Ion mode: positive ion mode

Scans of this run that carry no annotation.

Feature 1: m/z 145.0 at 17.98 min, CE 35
103.9 [100]
102.1 [30]
100.1 [3]
60.0 [2]

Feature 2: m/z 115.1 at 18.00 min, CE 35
74.0 [100]
83.1 [4]

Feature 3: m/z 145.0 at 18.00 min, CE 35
104.0 [100]
102.2 [34]
103.3 [4]
100.1 [2]

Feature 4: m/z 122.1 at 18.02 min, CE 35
104.2 [100]
93.2 [10]
105.1 [6]
112.1 [6]
95.0 [4]

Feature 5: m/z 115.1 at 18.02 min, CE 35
74.0 [100]
83.1 [4]

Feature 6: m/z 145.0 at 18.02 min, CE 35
103.9 [100]
102.1 [27]
100.2 [2]

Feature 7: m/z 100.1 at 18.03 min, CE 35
59.8 [100]
58.8 [26]

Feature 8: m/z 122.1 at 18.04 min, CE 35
104.1 [100]
94.0 [10]
93.1 [6]
95.0 [4]
113.1 [3]

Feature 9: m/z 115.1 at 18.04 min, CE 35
73.9 [100]
82.9 [3]

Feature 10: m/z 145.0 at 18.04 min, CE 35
104.0 [100]
102.1 [31]
100.1 [3]
60.1 [2]

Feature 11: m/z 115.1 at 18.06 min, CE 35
74.0 [100]
82.9 [5]

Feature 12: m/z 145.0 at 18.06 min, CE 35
103.9 [100]
102.1 [32]
100.2 [3]

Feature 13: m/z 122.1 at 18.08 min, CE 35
104.0 [100]
93.1 [8]
94.1 [5]
105.1 [2]

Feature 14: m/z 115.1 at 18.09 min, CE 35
74.0 [100]
83.1 [6]
81.4 [3]
75.0 [2]

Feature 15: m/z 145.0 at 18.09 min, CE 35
104.0 [100]
102.2 [27]

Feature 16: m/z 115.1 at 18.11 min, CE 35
74.1 [100]
83.0 [9]
84.0 [5]
81.9 [4]
81.1 [3]
78.4 [2]
79.5 [2]
80.3 [2]

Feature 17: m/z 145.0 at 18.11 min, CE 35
103.8 [100]
102.2 [25]
100.1 [3]
86.1 [2]

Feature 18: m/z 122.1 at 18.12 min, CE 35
104.2 [100]
105.1 [10]
93.0 [7]
94.1 [4]
95.1 [2]

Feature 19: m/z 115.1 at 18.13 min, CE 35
74.0 [100]
83.2 [5]
82.3 [2]

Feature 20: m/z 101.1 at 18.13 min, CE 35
59.9 [100]
58.7 [25]

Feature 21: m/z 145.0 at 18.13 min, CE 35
103.9 [100]
102.1 [24]
100.2 [2]

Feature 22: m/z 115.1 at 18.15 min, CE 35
73.9 [100]
83.0 [4]

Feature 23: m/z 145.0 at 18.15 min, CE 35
104.0 [100]
102.1 [26]
103.3 [3]

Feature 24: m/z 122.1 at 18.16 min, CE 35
104.2 [100]
94.0 [7]
93.0 [4]
112.1 [4]
79.0 [3]
105.1 [3]
107.0 [3]
60.5 [2]

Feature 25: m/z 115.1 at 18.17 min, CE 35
73.9 [100]
82.9 [4]

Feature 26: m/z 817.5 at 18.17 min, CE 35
537.3 [100]
757.5 [35]
538.2 [18]
749.6 [12]
801.7 [10]
535.3 [8]
758.6 [7]
521.4 [7]
499.3 [5]
539.0 [5]
561.3 [5]
522.4 [5]
798.6 [5]
726.8 [4]
802.7 [4]
759.4 [4]
633.4 [4]
698.2 [3]
627.8 [3]
337.3 [3]
656.4 [3]
733.4 [3]
597.3 [3]
796.0 [3]
543.2 [2]
634.7 [2]
781.8 [2]
799.6 [2]

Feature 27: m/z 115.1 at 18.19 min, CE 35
73.9 [100]
83.1 [4]

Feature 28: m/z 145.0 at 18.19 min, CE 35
103.8 [100]
102.1 [25]
100.2 [2]

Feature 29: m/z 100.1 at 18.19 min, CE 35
59.8 [100]
58.8 [25]
66.6 [2]

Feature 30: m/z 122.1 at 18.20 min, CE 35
104.0 [100]
93.0 [5]
94.0 [3]
